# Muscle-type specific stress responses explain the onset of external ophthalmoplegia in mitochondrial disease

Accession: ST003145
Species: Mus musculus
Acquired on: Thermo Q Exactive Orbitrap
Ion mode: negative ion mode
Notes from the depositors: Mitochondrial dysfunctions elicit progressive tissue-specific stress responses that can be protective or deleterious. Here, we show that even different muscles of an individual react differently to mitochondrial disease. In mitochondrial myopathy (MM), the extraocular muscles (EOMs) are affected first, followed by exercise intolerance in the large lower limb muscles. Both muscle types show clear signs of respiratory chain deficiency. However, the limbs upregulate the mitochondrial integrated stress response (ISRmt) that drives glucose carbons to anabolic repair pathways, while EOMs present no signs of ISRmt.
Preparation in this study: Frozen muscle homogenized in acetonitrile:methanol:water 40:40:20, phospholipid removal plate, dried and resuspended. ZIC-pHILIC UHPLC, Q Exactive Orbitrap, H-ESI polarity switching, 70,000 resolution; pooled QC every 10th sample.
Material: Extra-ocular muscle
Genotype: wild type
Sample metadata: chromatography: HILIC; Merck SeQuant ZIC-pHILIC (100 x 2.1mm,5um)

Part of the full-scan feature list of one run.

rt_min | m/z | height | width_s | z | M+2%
11.58 | 166.029 | 5.9e5 | 14 | - | -
11.58 | 59.985 | 3.0e5 | 30 | - | -
11.58 | 129.092 | 2.9e5 | 15 | - | -
11.60 | 179.056 | 1.3e6 | 23 | - | -
11.60 | 101.025 | 8.0e5 | 29 | - | -
11.60 | 517.038 | 7.2e5 | 12 | - | -
11.60 | 342.113 | 5.7e5 | 20 | - | -
11.60 | 239.115 | 4.1e5 | 10 | - | -
11.60 | 263.077 | 2.9e5 | 17 | - | -
11.62 | 80.965 | 6.2e5 | 77 | - | -
11.62 | 535.048 | 2.2e5 | 5 | - | -
11.64 | 519.053 | 2.8e5 | 9 | - | -
11.64 | 243.027 | 2.7e5 | 10 | - | -
11.64 | 119.035 | 2.3e5 | 12 | - | -
11.66 | 60.981 | 3.5e6 | 5 | - | -
11.66 | 429.022 | 9.2e5 | 9 | - | -
11.66 | 347.062 | 5.6e5 | 9 | - | -
11.66 | 135.030 | 5.0e5 | 5 | - | -
11.68 | 61.006 | 4.8e6 | 6 | - | -
11.68 | 267.073 | 1.2e6 | 12 | - | -
11.68 | 399.010 | 1.2e6 | 10 | - | -
11.68 | 689.159 | 8.5e5 | 10 | - | -
11.68 | 310.994 | 4.8e5 | 9 | - | -
11.68 | 228.028 | 3.8e5 | 21 | - | -
11.68 | 237.124 | 2.0e5 | 10 | - | -
11.68 | 77.235 | 1.9e5 | 5 | - | -
11.70 | 695.090 | 5.4e6 | 9 | 1 | 8
11.70 | 239.034 | 8.1e5 | 10 | - | -
11.70 | 174.018 | 6.1e5 | 9 | - | -
11.70 | 439.049 | 4.3e5 | 13 | - | -
11.72 | 60.998 | 2.2e6 | 16 | - | -
11.72 | 135.030 | 6.1e5 | 9 | - | -
11.72 | 173.515 | 2.8e5 | 10 | - | -
11.72 | 387.020 | 2.3e5 | 7 | - | -
11.72 | 87.045 | 2.3e5 | 50 | - | -
11.72 | 114.056 | 2.3e5 | 9 | - | -
11.74 | 60.988 | 1.8e6 | 13 | - | -
11.74 | 577.060 | 1.5e6 | 9 | - | -
11.74 | 59.025 | 1.9e5 | 14 | - | -
11.76 | 369.022 | 1.5e6 | 20 | - | -
11.76 | 459.031 | 9.9e5 | 12 | - | -
11.76 | 62.013 | 2.7e5 | 27 | - | -
11.78 | 145.014 | 1.3e6 | 11 | - | -
11.78 | 60.942 | 6.6e5 | 40 | - | -
11.78 | 115.077 | 3.5e5 | 34 | - | -
11.78 | 138.980 | 2.3e5 | 16 | - | -
11.80 | 94.981 | 1.1e6 | 80 | - | -
11.80 | 134.047 | 2.7e5 | 25 | - | -
11.82 | 59.014 | 2.3e6 | 39 | - | -
11.84 | 103.004 | 5.3e6 | 8 | - | -
11.84 | 322.045 | 1.2e6 | 11 | - | -
11.86 | 133.014 | 3.2e6 | 5 | - | -
11.86 | 488.059 | 6.1e5 | 11 | - | -
11.88 | 56.996 | 7.2e5 | 7 | - | -
11.88 | 74.994 | 2.8e5 | 16 | - | -
11.89 | 104.007 | 2.2e5 | 9 | - | -
11.89 | 193.035 | 1.6e5 | 5 | - | -
11.91 | 100.986 | 2.1e6 | 8 | - | -
11.91 | 59.985 | 2.5e5 | 8 | - | -
11.93 | 333.059 | 2.4e6 | 11 | - | -
11.93 | 90.972 | 4.9e5 | 35 | - | -
11.95 | 60.981 | 4.7e6 | 7 | - | -
11.95 | 115.004 | 2.2e6 | 5 | - | -
11.95 | 103.015 | 2.7e5 | 55 | - | -
11.97 | 260.026 | 1.1e6 | 21 | - | -
11.97 | 261.027 | 3.6e5 | 21 | - | -
11.97 | 114.056 | 3.5e5 | 18 | - | -
11.99 | 134.018 | 5.9e6 | 6 | - | -
11.99 | 190.973 | 4.1e5 | 12 | - | -
11.99 | 237.989 | 3.6e5 | 8 | - | -
11.99 | 124.007 | 2.9e5 | 5 | - | -
12.01 | 133.008 | 9.3e5 | 15 | - | -
12.01 | 445.017 | 4.9e5 | 11 | - | -
12.01 | 227.202 | 4.4e5 | 78 | - | -
12.03 | 133.009 | 1.5e6 | 8 | - | -
12.03 | 56.996 | 1.3e6 | 9 | - | -
12.03 | 133.021 | 6.9e5 | 13 | - | -
12.03 | 445.053 | 6.6e5 | 12 | - | -
12.05 | 133.055 | 1.2e6 | 12 | - | -
12.05 | 140.917 | 2.9e5 | 7 | - | -
12.07 | 504.165 | 6.4e5 | 20 | - | -
12.09 | 78.959 | 3.0e6 | 9 | - | -
12.09 | 154.996 | 1.3e6 | 12 | - | -
12.09 | 230.991 | 7.1e5 | 9 | - | -
12.09 | 275.021 | 6.3e5 | 8 | - | -
12.09 | 72.993 | 4.3e5 | 16 | - | -
12.11 | 91.649 | 2.0e5 | 19 | - | -
12.13 | 71.014 | 2.6e6 | 14 | - | -
12.13 | 357.000 | 2.3e6 | 14 | - | -
12.13 | 132.975 | 1.1e6 | 13 | - | -
12.13 | 252.973 | 6.0e5 | 14 | - | -
12.15 | 194.947 | 4.9e6 | 15 | - | -
12.15 | 60.981 | 3.0e6 | 6 | - | -
12.15 | 289.033 | 1.2e6 | 12 | - | -
12.15 | 378.982 | 1.0e6 | 13 | - | -
12.15 | 314.905 | 6.6e5 | 15 | - | -
12.15 | 98.974 | 3.8e5 | 18 | - | -
12.15 | 454.976 | 3.0e5 | 7 | - | -
12.15 | 519.051 | 3.0e5 | 14 | - | -
12.17 | 503.162 | 2.8e6 | 21 | - | -
12.17 | 176.936 | 1.7e6 | 16 | - | -
12.17 | 601.139 | 7.1e5 | 15 | - | -
12.17 | 336.887 | 4.7e5 | 18 | - | -
12.17 | 220.983 | 4.3e5 | 11 | - | -
12.17 | 292.923 | 4.0e5 | 13 | - | -
12.17 | 476.959 | 3.4e5 | 11 | - | -
12.17 | 190.973 | 2.2e5 | 8 | - | -
12.21 | 405.102 | 2.8e5 | 12 | - | -
12.23 | 198.918 | 6.7e5 | 22 | - | -
12.25 | 56.996 | 3.6e6 | 11 | - | -
12.25 | 216.928 | 2.8e6 | 19 | - | -
12.25 | 525.143 | 4.1e5 | 16 | - | -
12.25 | 115.077 | 4.1e5 | 8 | - | -
12.25 | 128.035 | 2.9e5 | 35 | - | -
12.25 | 59.025 | 2.6e5 | 33 | - | -
12.25 | 213.079 | 2.1e5 | 6 | - | -
12.27 | 118.952 | 4.2e6 | 28 | - | -
12.27 | 425.081 | 1.0e6 | 13 | - | -
12.27 | 238.910 | 8.7e5 | 18 | - | -
12.27 | 565.049 | 5.9e5 | 12 | - | -
12.27 | 447.063 | 3.1e5 | 7 | - | -
12.29 | 180.952 | 1.3e6 | 25 | - | -
12.29 | 135.030 | 1.2e6 | 16 | - | -
12.29 | 87.045 | 1.7e5 | 11 | - | -
12.31 | 136.962 | 1.6e6 | 26 | - | -
12.31 | 260.892 | 7.1e5 | 15 | - | -
12.33 | 56.996 | 4.8e6 | 5 | - | -
12.33 | 191.020 | 8.1e5 | 21 | - | -
12.33 | 220.900 | 6.5e5 | 19 | - | -
12.35 | 207.015 | 4.8e5 | 14 | - | -
12.35 | 228.997 | 3.0e5 | 13 | - | -
12.35 | 418.973 | 2.4e5 | 8 | - | -
12.37 | 158.944 | 4.3e6 | 42 | - | -
12.37 | 299.015 | 2.4e6 | 12 | - | -
12.37 | 129.019 | 4.1e5 | 7 | - | -
12.37 | 62.013 | 3.6e5 | 13 | - | -
12.37 | 60.021 | 3.3e5 | 74 | - | -
12.37 | 272.000 | 2.5e5 | 7 | - | -
12.38 | 60.988 | 1.8e6 | 15 | - | -
12.38 | 161.046 | 6.8e5 | 13 | - | -
12.38 | 114.056 | 2.7e5 | 6 | - | -
12.40 | 56.996 | 5.4e6 | 9 | - | -
12.40 | 219.049 | 7.2e5 | 13 | - | -
12.40 | 342.979 | 3.7e5 | 13 | - | -
12.40 | 277.033 | 3.2e5 | 14 | - | -
12.42 | 263.038 | 2.7e6 | 13 | - | -
12.42 | 245.028 | 1.6e6 | 12 | - | -
12.42 | 285.020 | 1.2e6 | 11 | - | -
12.42 | 359.120 | 7.4e5 | 11 | - | -
12.42 | 300.885 | 2.7e5 | 12 | - | -
12.44 | 201.038 | 3.1e6 | 12 | 1 | -
12.44 | 224.916 | 3.0e6 | 45 | - | -
12.44 | 362.051 | 2.1e6 | 12 | 1 | -
12.44 | 241.031 | 1.5e6 | 11 | - | -
12.44 | 320.997 | 7.8e5 | 13 | - | -
12.44 | 384.033 | 6.3e5 | 9 | - | -
12.44 | 180.522 | 5.1e5 | 9 | - | -
12.44 | 115.077 | 3.3e5 | 8 | - | -
12.46 | 130.087 | 6.8e5 | 159 | - | -
12.48 | 202.934 | 6.1e5 | 28 | - | -
12.48 | 687.200 | 3.0e5 | 12 | - | -
12.50 | 122.968 | 5.9e6 | 14 | - | -
12.52 | 133.014 | 5.8e6 | 7 | - | -
12.52 | 60.997 | 1.6e6 | 7 | - | -
12.52 | 140.978 | 9.6e5 | 13 | - | -
12.52 | 73.030 | 2.9e5 | 8 | - | -
12.54 | 60.980 | 5.5e6 | 4 | - | -
12.54 | 281.004 | 2.9e6 | 12 | 1 | -
12.54 | 378.982 | 1.0e6 | 11 | - | -
12.54 | 665.216 | 9.5e5 | 19 | 1 | -
12.54 | 357.000 | 9.4e5 | 13 | - | -
12.54 | 130.033 | 6.5e5 | 7 | - | -
12.54 | 138.980 | 5.0e5 | 7 | - | -
12.54 | 519.052 | 4.3e5 | 7 | - | -
12.54 | 541.033 | 4.0e5 | 7 | - | -
12.54 | 408.951 | 3.8e5 | 12 | - | -
12.54 | 242.965 | 3.6e5 | 18 | - | -
12.54 | 199.001 | 3.6e5 | 7 | - | -
12.56 | 303.083 | 5.7e6 | 9 | 1 | -
12.56 | 160.962 | 3.6e6 | 12 | - | -
12.56 | 151.038 | 1.8e6 | 9 | - | -
12.56 | 220.983 | 1.7e6 | 11 | - | -
12.56 | 285.073 | 8.7e5 | 9 | - | -
12.56 | 386.969 | 5.8e5 | 8 | - | -
12.56 | 200.955 | 3.9e5 | 5 | - | -
12.56 | 114.056 | 2.5e5 | 18 | - | -
12.56 | 296.937 | 2.4e5 | 9 | - | -
12.58 | 212.955 | 1.8e6 | 11 | - | -
12.58 | 325.066 | 1.7e6 | 9 | - | -
12.58 | 302.986 | 9.8e5 | 11 | - | -
12.58 | 324.968 | 5.3e5 | 7 | - | -
12.58 | 400.963 | 5.3e5 | 7 | - | -
12.58 | 308.898 | 5.1e5 | 38 | - | -
12.58 | 364.987 | 4.1e5 | 14 | - | -
12.58 | 190.973 | 3.2e5 | 11 | - | -
12.58 | 196.988 | 3.0e5 | 7 | - | -
12.58 | 326.948 | 2.6e5 | 11 | - | -
12.60 | 347.048 | 5.8e5 | 11 | - | -
12.60 | 284.976 | 3.1e5 | 12 | - | -
12.62 | 85.030 | 3.0e5 | 19 | - | -
12.64 | 60.980 | 2.8e6 | 6 | - | -
12.64 | 305.069 | 1.6e6 | 12 | 2 | -
12.66 | 633.128 | 5.6e5 | 12 | - | -
12.66 | 60.021 | 2.9e5 | 42 | - | -
12.68 | 611.147 | 1.3e6 | 11 | - | -
12.70 | 100.984 | 4.1e5 | 42 | - | -
12.70 | 655.110 | 3.4e5 | 11 | - | -
12.72 | 80.012 | 4.1e6 | 26 | - | -
12.72 | 330.880 | 6.5e5 | 28 | - | -
12.72 | 254.981 | 5.1e5 | 14 | - | -
12.72 | 167.961 | 4.7e5 | 32 | - | -
12.72 | 96.989 | 3.2e5 | 30 | - | -
12.72 | 102.990 | 3.1e5 | 20 | - | -
12.74 | 206.950 | 3.3e6 | 36 | - | -
12.74 | 124.002 | 1.3e6 | 43 | - | -
12.76 | 264.908 | 1.2e6 | 36 | - | -
12.76 | 378.886 | 7.3e5 | 23 | - | -
12.76 | 189.943 | 5.0e5 | 32 | - | -
12.78 | 144.975 | 4.4e6 | 50 | - | -
12.78 | 334.896 | 2.7e6 | 28 | - | -
12.78 | 140.978 | 1.4e6 | 36 | - | -
12.78 | 356.904 | 1.1e6 | 29 | - | -
12.79 | 294.904 | 4.7e6 | 29 | - | -
12.79 | 272.922 | 3.2e6 | 29 | - | -
12.79 | 268.924 | 6.4e5 | 15 | - | -
12.79 | 484.850 | 4.0e5 | 23 | - | -
12.81 | 312.914 | 1.4e6 | 22 | - | -
12.81 | 60.998 | 1.1e6 | 6 | - | -
12.81 | 436.845 | 5.1e5 | 22 | - | -
12.81 | 166.954 | 2.7e5 | 20 | - | -
12.83 | 184.968 | 5.2e6 | 41 | - | -
12.83 | 440.861 | 6.2e5 | 19 | - | -
12.83 | 370.873 | 5.1e5 | 36 | - | -
12.83 | 612.798 | 3.0e5 | 13 | - | -
12.85 | 440.886 | 4.9e5 | 27 | - | -
12.85 | 295.907 | 2.6e5 | 11 | - | -
12.87 | 60.997 | 2.1e6 | 8 | - | -
12.87 | 115.040 | 4.9e5 | 38 | - | -
12.87 | 506.832 | 3.7e5 | 21 | - | -
12.87 | 222.915 | 3.1e5 | 36 | - | -
12.89 | 400.868 | 2.2e6 | 20 | - | -
12.89 | 168.962 | 2.5e5 | 11 | - | -
12.91 | 145.984 | 1.1e6 | 39 | - | -
12.91 | 88.041 | 9.5e5 | 98 | - | -
12.91 | 190.944 | 2.9e5 | 14 | - | -
12.93 | 347.886 | 6.9e5 | 21 | - | -
12.93 | 184.986 | 3.4e5 | 21 | - | -
12.95 | 61.006 | 3.1e6 | 7 | - | -
12.95 | 60.989 | 2.0e6 | 9 | - | -
12.95 | 60.998 | 1.5e6 | 8 | - | -
12.95 | 250.940 | 5.7e5 | 28 | - | -
12.95 | 100.002 | 5.1e5 | 42 | - | -
12.95 | 166.961 | 3.1e5 | 13 | - | -
12.99 | 129.092 | 1.8e5 | 13 | - | -
13.03 | 101.989 | 3.1e5 | 11 | - | -
13.03 | 367.882 | 3.0e5 | 9 | - | -
13.03 | 140.966 | 2.3e5 | 8 | - | -
13.05 | 60.999 | 1.1e6 | 7 | - | -
13.05 | 61.056 | 5.0e5 | 59 | - | -
13.07 | 60.930 | 4.2e5 | 46 | - | -
13.11 | 89.023 | 2.9e5 | 13 | - | -
13.15 | 91.649 | 1.7e5 | 5 | - | -
13.17 | 310.878 | 4.0e5 | 24 | - | -
13.17 | 288.896 | 3.3e5 | 32 | - | -
13.17 | 213.078 | 2.4e5 | 22 | - | -
13.19 | 103.015 | 3.8e5 | 24 | - | -
13.23 | 224.906 | 7.7e5 | 11 | - | -
13.25 | 118.942 | 3.0e6 | 11 | - | -
13.25 | 264.899 | 2.7e5 | 9 | - | -
13.27 | 96.961 | 4.6e6 | 11 | - | -
13.27 | 158.935 | 1.7e6 | 11 | - | -
13.27 | 173.009 | 1.3e6 | 11 | - | -
13.27 | 156.943 | 4.3e5 | 42 | - | -
13.27 | 240.880 | 3.7e5 | 5 | - | -
13.27 | 259.022 | 2.5e5 | 11 | - | -
13.27 | 98.956 | 2.4e5 | 9 | - | -
13.28 | 244.906 | 7.7e5 | 31 | - | -
13.30 | 129.019 | 7.1e5 | 8 | - | -
13.30 | 134.916 | 4.1e5 | 13 | - | -
13.30 | 174.908 | 3.6e5 | 11 | - | -
13.32 | 74.994 | 2.3e5 | 9 | - | -
13.34 | 144.975 | 2.0e6 | 21 | - | -
13.36 | 116.960 | 2.4e6 | 8 | - | -
13.38 | 191.020 | 1.7e6 | 38 | - | -
13.38 | 166.054 | 3.1e5 | 35 | - | -
13.40 | 206.911 | 2.4e5 | 19 | - | -
13.44 | 204.913 | 2.6e6 | 36 | - | -
13.46 | 116.960 | 4.7e6 | 6 | - | -
13.46 | 174.918 | 3.9e5 | 33 | - | -
13.46 | 86.025 | 1.9e5 | 11 | - | -
13.48 | 200.942 | 9.1e5 | 43 | - | -
13.48 | 230.530 | 3.9e5 | 12 | - | -
13.48 | 184.986 | 1.8e5 | 10 | - | -
13.52 | 116.960 | 5.9e6 | 4 | - | -
13.52 | 156.952 | 2.4e5 | 7 | - | -
13.56 | 338.989 | 3.8e5 | 50 | - | -
13.56 | 74.025 | 2.4e5 | 25 | - | -
13.58 | 260.880 | 6.4e5 | 19 | - | -
13.60 | 139.976 | 5.3e6 | 12 | - | -
13.60 | 61.006 | 1.8e6 | 6 | - | -
13.60 | 304.870 | 4.6e5 | 21 | - | -
13.62 | 184.930 | 3.7e5 | 52 | - | -
13.64 | 182.931 | 3.5e6 | 53 | - | -
13.66 | 138.942 | 2.5e6 | 53 | - | -
13.66 | 103.015 | 2.5e5 | 33 | - | -
13.66 | 342.826 | 2.4e5 | 9 | - | -
13.66 | 74.994 | 2.2e5 | 11 | - | -
13.68 | 95.986 | 5.5e6 | 15 | - | -
13.68 | 134.926 | 7.3e5 | 33 | - | -
13.68 | 161.958 | 4.0e5 | 31 | - | -
13.70 | 60.998 | 2.1e6 | 27 | - | -
13.70 | 140.940 | 2.5e5 | 27 | - | -
13.72 | 60.981 | 4.5e6 | 8 | - | -
13.72 | 62.013 | 2.3e5 | 6 | - | -
13.74 | 276.854 | 8.6e5 | 31 | - | -
13.78 | 172.917 | 4.9e5 | 76 | - | -
13.78 | 59.985 | 2.7e5 | 26 | - | -
13.78 | 166.054 | 2.0e5 | 11 | - | -
13.80 | 59.997 | 2.7e5 | 57 | - | -
13.84 | 320.844 | 1.0e6 | 38 | - | -
13.84 | 222.885 | 6.8e5 | 30 | - | -
13.84 | 282.888 | 6.3e5 | 31 | - | -
13.84 | 358.800 | 3.9e5 | 32 | - | -
13.84 | 254.863 | 2.1e5 | 13 | - | -
13.84 | 71.014 | 1.7e5 | 5 | - | -
13.86 | 220.887 | 4.4e6 | 45 | - | -
13.86 | 183.965 | 5.9e5 | 39 | - | -
13.90 | 96.989 | 2.2e5 | 13 | - | -
13.92 | 338.816 | 7.4e5 | 18 | - | -
13.92 | 272.837 | 4.4e5 | 25 | - | -
13.92 | 179.056 | 2.7e5 | 24 | - | -
13.92 | 116.962 | 2.6e5 | 9 | - | -
13.94 | 238.859 | 1.9e6 | 37 | - | -
13.94 | 200.903 | 1.4e6 | 34 | - | -
13.94 | 190.892 | 6.2e5 | 41 | - | -
13.94 | 74.968 | 2.9e5 | 41 | - | -
13.94 | 59.025 | 2.0e5 | 7 | - | -
13.96 | 135.066 | 1.0e6 | 121 | - | -
13.96 | 177.931 | 6.5e5 | 37 | - | -
13.96 | 292.828 | 6.2e5 | 29 | - | -
13.96 | 382.844 | 3.1e5 | 22 | - | -
13.98 | 154.915 | 2.8e6 | 40 | - | -
13.98 | 336.818 | 2.3e6 | 29 | - | -
13.98 | 374.774 | 4.0e5 | 35 | - | -
13.98 | 198.900 | 2.6e5 | 27 | - | -
13.99 | 156.914 | 5.0e5 | 31 | - | -
13.99 | 140.979 | 4.2e5 | 39 | - | -
13.99 | 114.056 | 2.2e5 | 12 | - | -
13.99 | 200.909 | 2.1e5 | 14 | - | -
14.01 | 72.970 | 3.1e6 | 55 | - | -
14.01 | 118.958 | 1.3e6 | 51 | - | -
14.01 | 216.916 | 1.1e6 | 33 | - | -
14.01 | 420.800 | 6.1e5 | 14 | - | -
14.01 | 115.077 | 4.7e5 | 25 | - | -
14.01 | 218.914 | 3.0e5 | 8 | - | -
14.01 | 294.826 | 2.8e5 | 7 | - | -
14.01 | 138.992 | 2.5e5 | 12 | - | -
14.03 | 162.948 | 8.3e5 | 48 | - | -
14.03 | 141.974 | 8.3e5 | 33 | - | -
14.03 | 97.984 | 7.7e5 | 37 | - | -
14.03 | 398.818 | 6.6e5 | 25 | - | -
14.03 | 242.895 | 3.4e5 | 31 | - | -
14.03 | 237.125 | 2.8e5 | 12 | - | -
14.05 | 260.906 | 1.1e6 | 39 | - | -
14.05 | 300.860 | 5.5e5 | 20 | - | -
14.05 | 438.772 | 3.0e5 | 18 | - | -
14.05 | 140.940 | 2.1e5 | 16 | - | -
14.07 | 298.862 | 1.6e6 | 33 | - | -
14.07 | 199.909 | 3.4e5 | 35 | - | -
14.11 | 254.872 | 6.8e5 | 37 | - | -
14.13 | 160.953 | 3.2e5 | 20 | - | -
14.13 | 62.013 | 2.4e5 | 9 | - | -
14.15 | 84.009 | 1.2e6 | 157 | - | -
14.15 | 436.774 | 7.0e5 | 28 | - | -
14.15 | 161.958 | 1.9e5 | 7 | - | -
14.17 | 119.002 | 5.3e5 | 34 | - | -
14.19 | 61.012 | 3.6e5 | 19 | - | -
14.19 | 102.056 | 2.9e5 | 9 | - | -
14.21 | 196.926 | 4.8e5 | 57 | - | -
14.23 | 60.988 | 2.5e6 | 9 | - | -
14.23 | 60.021 | 3.1e5 | 83 | - | -
14.23 | 91.649 | 1.9e5 | 7 | - | -
14.25 | 60.998 | 1.6e6 | 8 | - | -
14.31 | 138.942 | 1.0e6 | 17 | - | -
14.31 | 237.124 | 2.5e5 | 20 | - | -
14.33 | 60.981 | 3.3e6 | 9 | - | -
14.33 | 338.989 | 3.5e5 | 6 | - | -
14.37 | 59.997 | 2.6e5 | 15 | - | -
14.37 | 74.025 | 2.3e5 | 18 | - | -
14.39 | 59.985 | 2.0e5 | 11 | - | -
14.49 | 98.967 | 2.4e5 | 17 | - | -
14.51 | 196.926 | 2.3e5 | 11 | - | -
14.57 | 59.025 | 2.5e5 | 33 | - | -
14.59 | 61.007 | 6.6e5 | 9 | - | -
14.62 | 156.940 | 3.0e5 | 59 | - | -
14.62 | 60.021 | 2.4e5 | 18 | - | -
14.64 | 60.980 | 4.5e6 | 8 | - | -
14.64 | 60.998 | 1.9e6 | 8 | - | -
14.64 | 102.056 | 3.5e5 | 55 | - | -
14.66 | 213.078 | 2.8e5 | 21 | - | -
